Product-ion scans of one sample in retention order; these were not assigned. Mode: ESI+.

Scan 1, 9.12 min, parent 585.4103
95.0833|0.022 123.0416|0.045 209.0751|0.023 269.1499|0.030 283.2649|0.031
361.2324|1.000 362.2361|0.091 363.2372|0.027 379.2439|0.024 516.3129|0.026
565.3873|0.033 571.4207|0.023 585.4093|0.229

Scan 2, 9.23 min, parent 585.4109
200.9521|0.044 287.1571|0.412 288.1616|0.064 305.1686|0.323 315.2307|0.055
339.2505|0.050 361.2305|1.000 362.2343|0.229 565.5335|0.039 567.4043|0.188
568.4042|0.052 583.3978|0.046 583.5531|0.144 585.4119|0.232

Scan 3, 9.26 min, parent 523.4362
95.0850|0.578 101.0598|0.578 111.0414|1.000 121.0981|0.531 129.0531|0.643
133.1001|0.643 149.1296|0.589 165.1653|0.379 177.1632|0.350 265.2100|0.404
391.3555|0.419 459.4203|0.358 481.2433|0.549 505.4296|0.708

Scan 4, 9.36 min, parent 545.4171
83.0832|0.065 101.0578|0.065 123.1210|0.058 173.1289|0.058 298.3453|0.121
542.3952|0.066 543.3985|0.309 545.4149|1.000

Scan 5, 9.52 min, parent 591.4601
95.0848|0.050 139.1104|0.068 279.2285|0.068 309.2026|0.050 311.2173|0.183
339.2498|0.715 340.2518|0.108 391.3559|0.049 403.3544|0.058 559.4702|0.073
588.5513|0.604 589.4434|0.130 589.5505|0.146 591.4586|1.000

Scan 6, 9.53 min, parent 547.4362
123.0428|0.082 137.0556|0.082 140.0729|0.072 181.0814|0.065 197.0752|0.077
209.0764|0.077 223.0940|0.056 298.3480|0.175 299.3553|0.063 397.3062|0.070
433.3320|0.068 544.4056|0.179 545.4165|1.000 547.4325|0.456

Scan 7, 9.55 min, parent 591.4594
139.1093|0.044 279.2324|0.036 309.2030|0.063 311.2189|0.194 312.2229|0.038
339.2494|0.731 340.2527|0.180 391.3582|0.068 417.3345|0.046 559.4747|0.047
588.5522|0.474 589.4432|0.189 589.5559|0.086 591.4599|1.000

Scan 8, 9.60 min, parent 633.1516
184.8901|0.016 223.0624|0.018 285.0090|0.017 287.0118|0.019 300.0584|0.018
301.0551|0.017 329.2472|0.028 355.0707|0.034 356.0722|0.028 357.0663|0.047
615.4574|0.020 631.3446|0.017 631.4582|0.049 633.1505|1.000

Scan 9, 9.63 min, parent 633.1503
184.8866|0.041 259.1262|0.033 331.1064|0.036 517.3295|0.033 573.3663|0.032
631.3751|0.033 631.4510|0.063 633.1485|1.000

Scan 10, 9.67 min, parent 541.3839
62.9811|0.058 135.1192|0.047 184.8879|0.115 242.8428|0.054 259.1266|0.052
261.1428|1.000 262.1468|0.184 311.2915|0.062 325.2052|0.070 483.3470|0.043
538.6095|0.081 539.2849|0.044 541.3781|0.046

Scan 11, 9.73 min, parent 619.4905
337.2342|0.332 339.2493|0.592 340.2550|0.153 393.9704|0.176 413.9796|0.084
415.9734|0.119 455.9844|0.141 475.9969|0.127 477.9868|0.292 540.0060|0.784
541.0073|0.089 558.0183|0.202 617.4756|0.887 619.4894|1.000

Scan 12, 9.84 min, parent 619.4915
337.2347|0.088 338.2358|0.022 339.2501|0.812 340.2534|0.156 393.9698|0.048
413.9757|0.041 415.9688|0.034 455.9845|0.046 475.9940|0.053 477.9877|0.095
540.0073|0.232 558.0200|0.063 617.4736|0.226 619.4907|1.000

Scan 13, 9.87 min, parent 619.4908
337.2351|0.105 338.2374|0.023 339.2500|0.840 340.2531|0.172 341.2553|0.034
393.9720|0.042 415.9732|0.020 455.9871|0.056 475.9927|0.042 477.9901|0.089
540.0073|0.208 558.0153|0.074 617.4738|0.169 619.4905|1.000

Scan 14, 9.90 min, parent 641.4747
209.0769|0.025 283.2629|0.103 284.8189|0.026 311.2975|0.068 325.2083|0.044
359.2188|0.047 360.2256|0.016 361.2317|1.000 362.2358|0.198 363.2422|0.049
638.6099|0.029 639.4528|0.054 639.6078|0.029 641.4713|0.457

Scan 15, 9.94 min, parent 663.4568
123.0399|0.059 311.2951|0.398 359.2178|0.070 399.1788|0.069 457.3660|0.083
495.2601|0.059 661.3287|0.053 661.4352|0.096 663.4586|1.000

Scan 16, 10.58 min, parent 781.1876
107.9643|0.020 284.8168|0.025 285.0126|0.024 299.0596|0.025 301.0600|0.030
342.7731|0.021 355.0685|0.053 356.0685|0.042 357.0693|0.043 359.0284|0.039
361.0258|0.029 372.1013|0.029 373.0974|0.025 781.1858|1.000

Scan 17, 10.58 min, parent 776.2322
223.0637|0.216 225.0433|0.130 281.0502|0.173 285.0088|0.254 299.0599|0.471
300.0620|0.175 341.0161|0.155 355.0702|1.000 356.0712|0.433 357.0687|0.127
359.0272|0.417 371.0998|0.245 429.0892|0.186 430.0891|0.256

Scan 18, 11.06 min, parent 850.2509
149.0411|0.107 223.0619|0.225 281.0495|0.230 285.0117|0.127 297.0804|0.121
298.0832|0.116 299.0589|0.302 341.0164|0.141 355.0708|1.000 356.0723|0.391
357.0707|0.153 359.0259|0.308 371.1020|0.395 429.0890|0.271

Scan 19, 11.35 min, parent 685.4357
107.9649|0.071 181.0809|0.076 197.0797|0.133 221.1124|0.069 295.1498|0.053
311.1495|0.057 683.3628|0.061 683.4332|0.080 683.6351|0.095 685.4379|1.000

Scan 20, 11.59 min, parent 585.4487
80.9466|0.059 82.9425|0.042 123.0403|0.135 137.0575|0.053 179.0651|0.055
190.8996|0.051 193.0792|0.042 197.0779|0.053 209.0760|0.056 223.0898|0.060
237.1114|0.047 253.1021|0.044 529.3876|0.084 585.4487|1.000

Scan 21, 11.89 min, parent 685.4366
685.4365|1.000

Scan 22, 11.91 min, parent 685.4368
685.4366|1.000

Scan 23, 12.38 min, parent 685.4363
123.0407|0.025 158.9640|0.022 189.0471|0.020 193.0850|0.019 197.0778|0.019
221.0845|0.017 226.9509|0.041 238.1160|0.018 311.1420|0.023 381.1962|0.026
683.3741|0.023 683.4337|0.023 683.6326|0.019 685.4355|1.000

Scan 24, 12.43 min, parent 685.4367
90.9750|0.027 123.0429|0.024 137.0558|0.023 158.9605|0.032 177.0856|0.028
179.0692|0.024 181.0810|0.023 211.0981|0.023 216.9243|0.027 226.9499|0.034
237.1075|0.040 683.4302|0.054 683.5723|0.023 685.4358|1.000

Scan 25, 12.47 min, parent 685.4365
80.9470|0.029 123.0396|0.036 129.9881|0.030 158.9631|0.040 181.0851|0.029
197.0783|0.044 216.9215|0.041 223.0914|0.028 226.9508|0.048 237.1042|0.030
295.1449|0.027 683.4384|0.038 683.6274|0.038 685.4366|1.000

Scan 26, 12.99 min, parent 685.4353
123.0396|0.063 137.0546|0.066 181.0822|0.050 195.0961|0.044 209.0723|0.048
216.9199|0.057 217.1042|0.065 226.9517|0.070 237.1119|0.044 295.1083|0.039
295.1486|0.049 683.3856|0.058 683.4397|0.130 685.4352|1.000

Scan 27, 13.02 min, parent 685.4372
153.0541|0.043 193.0821|0.041 195.0987|0.038 216.9234|0.041 218.9216|0.059
255.1203|0.054 267.1214|0.040 323.1530|0.039 353.1180|0.037 373.1999|0.041
683.4266|0.046 685.4348|1.000

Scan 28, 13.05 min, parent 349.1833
289.1455|0.046 291.1543|0.057 293.1329|0.076 347.1658|0.224 349.1826|1.000

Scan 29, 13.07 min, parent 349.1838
80.9465|0.048 184.8888|0.068 209.0803|0.038 291.1180|0.065 291.1556|0.073
293.1400|0.044 347.1640|0.216 349.1825|1.000

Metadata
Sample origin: Homo sapiens
Acquired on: maXis
Preparation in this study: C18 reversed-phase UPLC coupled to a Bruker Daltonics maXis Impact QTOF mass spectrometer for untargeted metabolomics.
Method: C18 RP-UPLC, Bruker maXis Impact
Study: ONR Fecal match - ONR Plasma match
